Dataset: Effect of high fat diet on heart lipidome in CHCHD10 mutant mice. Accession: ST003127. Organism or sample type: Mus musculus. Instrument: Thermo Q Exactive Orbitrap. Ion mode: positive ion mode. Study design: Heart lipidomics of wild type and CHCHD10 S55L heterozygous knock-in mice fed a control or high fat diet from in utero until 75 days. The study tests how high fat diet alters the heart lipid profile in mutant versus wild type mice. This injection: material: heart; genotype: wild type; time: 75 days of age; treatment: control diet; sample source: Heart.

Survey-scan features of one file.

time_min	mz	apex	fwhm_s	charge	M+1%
21.78	385.2731	7.8e5	8	1	31
21.78	892.6750	5.9e5	10	1	59
21.78	1054.7849	2.8e5	11	1	71
21.78	1007.6366	2.6e5	14	-	-
21.78	467.3724	2.5e5	11	-	-
21.80	766.6551	2.1e6	11	1	45
21.80	626.5713	1.7e6	10	1	44
21.80	631.5268	1.3e6	8	-	-
21.80	675.5320	6.5e5	10	1	51
21.80	591.5338	5.5e5	8	1	37
21.80	681.5420	5.4e5	8	1	50
21.80	771.6102	5.2e5	11	1	52
21.80	850.6729	3.9e5	7	-	-
21.80	673.5160	3.6e5	12	1	43
21.80	646.5764	3.4e5	16	-	-
21.80	651.5318	3.2e5	17	-	-
21.80	617.5495	3.1e5	7	1	51
21.80	647.5014	3.1e5	10	-	-
21.80	605.5125	3.0e5	8	-	-
21.80	600.5550	2.9e5	8	-	-
21.80	353.3044	2.6e5	7	-	-
21.82	652.5870	2.6e6	14	1	48
21.82	666.6386	1.4e6	10	1	50
21.82	657.5426	1.4e6	14	-	-
21.82	688.6206	5.7e5	10	1	55
21.82	1076.7908	4.2e5	10	1	78
21.82	389.3045	2.7e5	14	-	-
21.84	740.6146	1.4e6	7	1	54
21.84	792.6706	1.3e6	12	1	51
21.84	797.6257	2.8e5	13	1	69
21.86	580.6388	1.7e6	11	1	49
21.86	596.5975	1.7e6	8	1	43
21.86	745.5704	7.6e5	7	1	51
21.86	784.6649	5.0e5	13	1	49
21.86	618.5784	4.2e5	8	1	42
21.86	810.6816	2.9e5	14	1	50
21.88	716.6180	3.1e6	10	1	52
21.88	721.5732	1.5e6	10	1	45
21.88	737.5474	3.7e5	12	1	49
21.90	852.6470	1.6e6	8	-	-
21.90	714.6030	1.5e6	8	1	57
21.90	802.6315	1.3e6	11	1	51
21.90	719.5584	7.2e5	8	-	-
21.90	678.6033	6.9e5	10	1	45
21.90	824.6136	4.3e5	11	1	47
21.90	683.5583	3.3e5	8	1	50
21.90	699.5922	3.1e5	17	1	44
21.90	874.6261	3.0e5	6	-	-
21.92	690.6022	5.1e6	22	1	50
21.92	695.5576	2.5e6	18	1	48
21.92	640.6231	1.8e6	13	1	46
21.92	832.6763	7.1e5	16	1	47
21.92	711.5319	6.4e5	19	1	51
21.92	896.7084	4.9e5	12	-	-
21.92	695.7008	4.1e5	5	1	59
21.92	660.6300	3.4e5	8	1	39
21.94	672.5924	7.3e5	12	1	34
21.94	662.6050	7.0e5	13	1	46
21.94	709.7172	6.4e5	7	1	42
21.94	677.5476	5.9e5	11	1	54
21.94	797.4539	2.9e5	7	-	-
21.96	655.5672	1.3e6	11	1	31
21.96	858.6929	9.6e5	10	1	63
21.96	653.5485	5.2e5	10	-	-
21.96	704.5817	4.5e5	8	1	44
21.96	572.5760	2.7e5	7	-	-
21.96	902.7431	2.6e5	19	1	81
21.98	818.7178	2.4e6	10	1	25
21.98	648.5920	3.7e5	10	1	55
22.00	656.5946	5.7e6	8	1	45
22.00	834.6782	4.6e6	8	1	51
22.00	812.6965	3.7e6	8	1	53
22.00	794.6858	1.1e6	8	1	46
22.00	654.5679	1.1e6	10	-	-
22.00	628.5518	5.1e5	13	-	-
22.00	850.6560	4.0e5	6	1	49
22.00	638.6578	3.1e5	7	1	66
22.02	666.6857	1.6e6	10	1	56
22.02	652.6728	1.1e6	8	1	47
22.02	851.6955	9.4e5	10	1	56
22.02	1186.1881	4.1e5	6	1	80
22.04	592.6751	5.9e6	10	1	47
22.04	637.6364	5.9e5	7	1	37
22.04	310.3102	3.6e5	8	-	-
22.06	747.5872	2.9e5	8	1	52
22.08	906.2581	4.8e6	8	1	87
22.08	680.5821	1.6e6	10	1	52
22.08	742.6339	8.0e5	10	1	53
22.08	597.5996	6.6e5	10	-	-
22.08	651.6506	6.2e5	10	-	-
22.08	1055.7254	4.8e5	7	1	59
22.08	692.6532	3.3e5	6	-	-
22.08	774.6733	3.0e5	17	1	56
22.08	884.7086	2.6e5	11	1	89
22.10	1028.7880	3.0e6	8	1	65
22.10	687.5316	2.3e6	8	1	45
22.10	577.5185	1.9e6	12	1	43
22.10	1033.7432	1.8e6	8	1	59
22.10	804.6819	1.3e6	12	1	61
22.10	706.5972	1.3e6	8	1	44
